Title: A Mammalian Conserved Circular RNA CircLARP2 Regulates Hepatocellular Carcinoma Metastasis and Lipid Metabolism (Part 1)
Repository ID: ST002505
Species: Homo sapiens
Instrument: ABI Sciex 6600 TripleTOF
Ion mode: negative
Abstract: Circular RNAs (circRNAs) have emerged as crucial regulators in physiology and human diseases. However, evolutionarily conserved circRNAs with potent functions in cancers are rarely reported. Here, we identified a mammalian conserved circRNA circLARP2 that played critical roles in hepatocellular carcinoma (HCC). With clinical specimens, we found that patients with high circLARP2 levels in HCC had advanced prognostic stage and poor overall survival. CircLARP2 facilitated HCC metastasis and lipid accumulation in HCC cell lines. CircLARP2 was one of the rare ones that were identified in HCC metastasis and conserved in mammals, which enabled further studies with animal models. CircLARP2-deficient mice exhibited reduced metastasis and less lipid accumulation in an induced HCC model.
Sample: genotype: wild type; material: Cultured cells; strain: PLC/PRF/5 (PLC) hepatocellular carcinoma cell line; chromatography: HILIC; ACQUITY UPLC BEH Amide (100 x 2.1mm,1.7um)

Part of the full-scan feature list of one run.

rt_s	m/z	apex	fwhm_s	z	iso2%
54	908.7728	1.4e5	5	-	-
54	575.1101	1.3e5	5	-	-
54	696.8221	1.2e5	4	-	-
55	596.8864	2.9e5	5	-	-
55	432.8583	2.7e5	6	-	-
55	528.8984	2.1e5	6	-	-
55	612.8604	1.7e5	5	-	-
55	872.7341	1.2e5	3	-	-
55	628.7907	1.0e5	3	-	-
56	249.0234	8.2e5	7	1	-
56	201.0381	4.6e5	9	1	-
56	242.1768	3.5e5	5	-	-
56	364.8708	1.8e5	6	-	-
56	230.0650	1.5e5	11	-	-
56	544.8729	1.4e5	5	-	-
56	516.8203	1.4e5	5	-	-
56	764.8108	1.3e5	4	-	-
57	225.0563	3.3e5	7	-	-
57	253.0878	3.3e5	7	1	-
57	232.0443	3.2e5	7	-	-
57	299.0999	2.9e5	6	-	-
57	345.1056	1.5e5	6	-	-
57	211.0768	1.3e5	6	-	-
57	243.9688	1.2e5	6	-	-
57	490.8176	1.0e5	6	-	-
59	263.8785	2.4e5	5	-	-
59	265.8761	1.6e5	5	-	-
59	211.0406	1.2e5	7	-	-
60	270.0783	2.6e5	5	-	-
60	237.0928	2.3e5	6	1	-
60	343.1354	1.4e5	7	1	-
60	464.2787	1.2e5	6	-	-
60	223.0769	1.1e5	9	-	-
60	213.0561	1.1e5	11	-	-
61	374.2464	1.3e6	7	1	3
61	225.0926	7.9e5	6	1	-
61	420.2522	5.1e5	7	1	-
61	488.2400	1.4e5	6	1	-
61	223.0405	1.3e5	6	-	-
61	298.0733	1.1e5	9	-	-
64	304.0484	6.1e5	7	1	10
64	239.1085	1.5e5	5	-	-
64	395.2454	1.0e5	7	-	-
65	223.0288	1.2e5	7	-	-
66	465.2913	1.1e5	6	-	-
67	236.1060	9.9e5	6	1	-
67	239.1295	7.0e5	5	1	-
67	221.1553	5.6e5	6	1	-
67	220.1473	5.0e5	6	-	-
67	239.0722	3.7e5	6	1	-
67	361.1648	3.2e5	6	1	-
67	297.1542	2.1e5	10	1	-
67	497.3505	1.2e5	7	-	-
67	351.1354	1.1e5	6	-	-
68	301.1603	9.7e5	6	1	5
68	218.9826	3.5e5	62	-	-
68	267.1724	3.1e5	6	1	-
68	369.1480	2.5e5	6	1	-
68	390.2415	1.8e5	5	1	-
68	264.0676	1.5e5	13	-	-
68	247.0773	1.1e5	7	-	-
68	312.1263	1.1e5	7	-	-
68	457.2380	1.0e5	6	-	-
69	387.1528	2.1e5	6	1	-
69	277.1854	1.7e5	11	-	-
70	341.1471	5.1e5	6	1	-
70	309.1747	1.6e5	11	1	-
71	666.0628	1.8e5	13	1	-
72	311.1699	6.5e5	9	1	6
73	434.2386	2.2e5	8	1	-
74	619.2913	3.9e5	10	1	-
74	555.2748	2.6e5	9	1	-
74	421.2282	1.9e5	10	-	-
74	315.1760	1.6e5	8	1	-
75	353.2019	1.5e5	8	-	-
75	329.1562	1.4e5	7	1	-
75	268.0989	1.4e5	7	1	-
77	410.2385	1.8e5	9	1	-
79	586.3174	2.8e5	8	1	-
79	345.1334	2.6e5	8	1	-
80	277.1454	9.4e5	8	1	-
80	398.2675	1.3e5	8	-	-
80	431.3184	1.1e5	7	-	-
81	325.1855	9.4e5	10	1	4
81	293.1803	8.9e5	9	1	5
81	498.2646	5.2e5	9	1	-
81	526.2595	2.5e5	7	1	-
81	386.2387	1.7e5	9	1	-
81	291.2011	1.6e5	13	-	-
82	427.2868	2.4e5	7	1	-
82	343.1716	1.1e5	10	-	-
82	304.0448	1.0e5	6	-	-
83	227.2019	1.8e5	7	-	-
84	512.3010	7.6e5	10	1	-
84	452.2802	3.3e5	7	1	-
84	248.1662	2.5e5	7	-	-
84	300.9031	1.6e5	54	-	-
84	540.2965	1.3e5	7	-	-
84	429.3024	1.1e5	5	-	-
85	305.2165	2.2e5	16	-	-
